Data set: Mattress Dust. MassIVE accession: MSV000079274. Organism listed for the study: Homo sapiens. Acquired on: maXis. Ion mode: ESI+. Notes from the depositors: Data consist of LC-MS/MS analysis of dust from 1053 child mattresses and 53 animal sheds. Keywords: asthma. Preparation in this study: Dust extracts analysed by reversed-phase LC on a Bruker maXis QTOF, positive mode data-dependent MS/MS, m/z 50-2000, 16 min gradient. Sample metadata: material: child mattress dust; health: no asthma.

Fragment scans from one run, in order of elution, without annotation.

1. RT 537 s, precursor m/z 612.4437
133.0853=0.036
134.0845=0.011
177.1108=0.032
183.2106=0.009
221.1341=0.007
239.1454=0.010
308.2937=0.008
309.1900=0.010
309.2957=0.020
310.3010=0.011
415.2539=0.022
597.4534=0.011
612.4428=1.000

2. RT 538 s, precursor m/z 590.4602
308.2953=1.000
309.2974=0.275
310.3014=0.037
326.2157=0.032

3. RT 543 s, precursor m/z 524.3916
117.0894=0.010
133.0862=0.131
134.0906=0.010
177.1119=0.065
183.2083=0.016
195.1235=0.010
217.1042=0.009
221.1335=0.029
239.1449=0.019
271.2612=0.026
283.1710=0.022
327.2001=0.061
509.4059=0.026
524.3911=1.000

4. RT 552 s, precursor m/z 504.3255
144.0764=0.067
308.2967=0.094
427.2928=0.041
501.3734=1.000
501.8219=0.041
502.3783=0.664
504.3249=0.622

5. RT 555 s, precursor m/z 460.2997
333.1844=0.135
457.3072=0.080
457.3500=0.162
460.2996=1.000

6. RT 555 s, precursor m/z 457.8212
166.0879=0.649
308.2947=1.000
333.1883=0.676
421.2445=0.750

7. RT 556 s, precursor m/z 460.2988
133.0839=0.129
457.3464=0.304
458.3509=0.270
460.2980=1.000

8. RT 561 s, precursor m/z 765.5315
283.2615=0.042
765.5323=1.000

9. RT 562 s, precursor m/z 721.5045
721.5059=1.000

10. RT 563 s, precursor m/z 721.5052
721.5059=1.000

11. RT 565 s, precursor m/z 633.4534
633.4539=1.000

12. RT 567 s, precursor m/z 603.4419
601.4224=0.040
603.4411=1.000
